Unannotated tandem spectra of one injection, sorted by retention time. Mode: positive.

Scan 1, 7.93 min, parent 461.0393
s [>25%]:
443.3798; 444.0709
m [5-25%]:
340.0825; 381.1707; 401.1075; 431.2628; 452.1350; 452.7547
w [<5%]:
379.0945; 415.2993; 417.2536; 425.2472; 426.2280; 442.2946

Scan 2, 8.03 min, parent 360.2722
s [>25%]:
250.0833; 251.1011; 252.0606; 268.0696; 300.2098; 342.1439; 343.1388; 360.2726
m [5-25%]:
92.0596; 116.0692; 127.0327; 144.9897; 249.1570; 267.0249

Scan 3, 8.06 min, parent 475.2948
s [>25%]:
419.1837
m [5-25%]:
363.1624; 416.2345; 457.2138; 458.1523; 466.1095
w [<5%]:
361.0694; 415.2186; 429.2045; 433.8745; 439.1726; 443.1435; 445.2066; 466.9506

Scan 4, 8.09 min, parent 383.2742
s [>25%]:
165.0305; 269.1564; 313.1407
m [5-25%]:
209.0659; 247.1371
w [<5%]:
291.1592; 337.2133; 365.1979

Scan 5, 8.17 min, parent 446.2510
s [>25%]:
428.1591; 429.1821; 430.0951; 437.3909
m [5-25%]:
119.0070; 120.0001; 335.1166; 341.9966; 400.0995; 402.2677; 405.1037; 411.1638
w [<5%]:
410.1751; 415.2779

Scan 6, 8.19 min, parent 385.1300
s [>25%]:
303.0020
m [5-25%]:
220.9341; 269.1392; 270.1371; 314.1581; 367.1617
w [<5%]:
165.0241; 166.0331; 209.0350; 210.0638; 313.1367

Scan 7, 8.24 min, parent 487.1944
s [>25%]:
119.0498; 469.1482
m [5-25%]:
470.1025; 475.7599; 478.8599
w [<5%]:
133.1044; 251.1510; 351.1150; 367.0786; 415.2935; 441.2332; 443.2852; 457.3704; 478.1297

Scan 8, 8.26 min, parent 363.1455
s [>25%]:
307.0727; 327.0684; 345.0946
m [5-25%]:
149.0300; 247.0770; 265.2189; 293.0960; 317.1410; 319.1812; 329.0169; 333.3114; 335.1761; 346.1058
w [<5%]:
281.2264

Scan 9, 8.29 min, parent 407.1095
s [>25%]:
324.9865; 389.0980
m [5-25%]:
242.8593; 363.1095; 371.2924; 390.1297; 398.0865
w [<5%]:
260.1939; 273.0900; 326.0818; 337.3383; 347.1297; 351.2075; 398.7059

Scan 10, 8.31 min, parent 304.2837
s [>25%]:
122.0266; 259.1716; 268.1275; 286.1724; 287.0760
m [5-25%]:
221.0445; 221.9697; 241.1099; 256.1955; 258.1671; 261.1685; 269.0962; 276.1613; 287.7373

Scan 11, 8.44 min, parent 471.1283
s [>25%]:
453.2211; 471.1340
m [5-25%]:
371.1492; 401.1433; 411.1972; 415.1167; 441.1410; 454.1979; 461.9332; 462.7790
w [<5%]:
118.9984; 425.1682; 427.1795; 435.2188

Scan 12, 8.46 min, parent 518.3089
s [>25%]:
500.1638; 501.1737; 509.5815
m [5-25%]:
377.2028; 431.0754; 442.2038; 461.2916; 462.3126; 472.2408; 483.0977; 488.2646; 502.1030; 508.6882; 510.3015

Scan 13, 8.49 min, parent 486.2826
s [>25%]:
468.2437; 469.1802; 477.4991
m [5-25%]:
372.1996; 399.2899; 403.9323; 413.2126; 423.1789; 440.2743; 442.2867; 451.3286; 457.2458; 478.4323; 486.2867

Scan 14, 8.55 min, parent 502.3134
s [>25%]:
484.2170; 485.2066; 493.4619
m [5-25%]:
361.2418; 415.2356; 429.2550; 442.1779; 456.3073; 458.3120; 467.2793; 472.2476; 490.5812; 494.3807
w [<5%]:
426.2614

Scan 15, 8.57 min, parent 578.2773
s [>25%]:
543.3130; 560.2855; 561.2383; 569.1987
m [5-25%]:
239.2521; 265.2237; 445.0840; 469.2822; 497.3222; 515.2239; 525.3273; 562.2083; 566.5695; 569.8939

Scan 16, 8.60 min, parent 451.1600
s [>25%]:
387.1807; 395.0829; 433.1671
m [5-25%]:
394.1060; 434.1940; 442.4401
w [<5%]:
317.1986; 331.0954; 377.1236; 415.2325; 432.2833

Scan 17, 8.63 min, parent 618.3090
s [>25%]:
600.1818; 601.2789; 609.7179
m [5-25%]:
583.2783
w [<5%]:
278.9838; 338.9193; 499.1543; 529.2365; 543.0607; 565.2940; 572.1006; 582.1868; 602.0151; 607.1119

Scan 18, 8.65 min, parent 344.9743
s [>25%]:
327.1415
m [5-25%]:
241.1380; 285.1056; 289.0528; 299.1437; 309.1475; 317.1163; 326.1819; 328.0891; 328.9536
w [<5%]:
187.9975; 231.1402; 271.1823; 288.2451

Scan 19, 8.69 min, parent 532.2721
s [>25%]:
497.2145; 515.2681
m [5-25%]:
453.2301; 471.2596; 514.3525
w [<5%]:
413.1540; 415.2257; 441.1378; 459.1736; 504.2159; 513.5009; 523.1695; 523.9075

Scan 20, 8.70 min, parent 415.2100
s [>25%]:
119.0386; 295.0669
m [5-25%]:
126.9465; 133.0104; 277.0671; 397.1860
w [<5%]:
91.0486; 151.0000; 203.0866; 247.0805; 279.0744; 313.0985; 398.1431; 406.3919

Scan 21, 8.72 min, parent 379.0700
s [>25%]:
299.0898; 361.0625
m [5-25%]:
281.1043; 282.0747; 303.1688; 309.1613; 360.0915; 362.0834
w [<5%]:
156.0153; 233.0869; 263.2101; 297.1153; 298.0822; 349.2878

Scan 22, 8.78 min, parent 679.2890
s [>25%]:
635.3126; 644.2463; 661.2882; 662.3370
m [5-25%]:
281.0983; 407.1481; 542.4659; 583.4482; 623.2652; 634.5212; 643.4077; 660.6441; 670.1732; 670.9115

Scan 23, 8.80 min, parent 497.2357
s [>25%]:
273.0489; 397.1926; 441.1342; 479.1687
m [5-25%]:
395.1222; 396.3011; 480.2428; 485.3731; 488.1472; 488.8459
w [<5%]:
195.0223; 295.0914; 461.1386; 469.1528

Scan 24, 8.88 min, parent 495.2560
s [>25%]:
221.0551; 395.2186; 477.2436
m [5-25%]:
277.1023; 347.1718; 377.1690; 439.1736; 478.2464
w [<5%]:
201.0608; 219.0249; 271.0358; 327.1194; 465.2036; 486.8019

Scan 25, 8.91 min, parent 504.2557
s [>25%]:
173.0325; 469.2078; 486.2875; 487.2097
m [5-25%]:
337.1389; 444.1982; 448.2180; 451.1838; 495.0898; 495.8945
w [<5%]:
384.9869; 443.3862; 460.3018; 468.2628

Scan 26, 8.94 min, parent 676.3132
s [>25%]:
641.3162; 658.2198; 659.2402
m [5-25%]:
491.4594; 539.4280; 578.4989; 583.0947; 585.3547; 603.2666; 632.2480; 640.3874; 648.2777; 663.4581; 667.1318

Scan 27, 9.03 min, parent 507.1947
s [>25%]:
427.1037; 489.2865; 490.1520
m [5-25%]:
461.1583; 472.2344; 498.0616
w [<5%]:
445.1589; 447.2220; 451.2200; 471.1839; 477.2622; 488.2605; 491.0512; 498.8421

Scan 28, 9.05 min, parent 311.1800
s [>25%]:
293.1273
m [5-25%]:
209.0583; 255.0667; 265.1567; 275.2243
w [<5%]:
147.0169; 237.0495; 241.1389; 251.1028; 279.1464; 281.2306; 283.1827; 294.1733

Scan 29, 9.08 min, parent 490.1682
s [>25%]:
119.0362; 444.1724; 472.1929; 473.2026; 481.1896; 481.9272
m [5-25%]:
132.9956; 279.0710; 340.0596; 396.1930; 413.1817; 427.2469; 455.2314; 460.2883

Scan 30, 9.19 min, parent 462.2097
s [>25%]:
444.1744; 445.1579
m [5-25%]:
427.1963; 453.0361; 453.8213
w [<5%]:
253.1259; 380.0607; 392.3047; 402.1929; 406.2378; 416.2310; 418.2757; 426.2275; 431.2238

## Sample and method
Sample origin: Homo sapiens
Acquired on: LTQ Orbitrap Velos
Preparation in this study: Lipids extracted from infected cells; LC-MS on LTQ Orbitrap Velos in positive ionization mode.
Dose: MOI 5
Method: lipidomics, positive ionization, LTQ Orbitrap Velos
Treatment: icSARS-CoV infection
Strain: 2B4
Material: cells
Time: 72 h post-infection
Title: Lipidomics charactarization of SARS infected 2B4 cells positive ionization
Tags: proteomics
Repository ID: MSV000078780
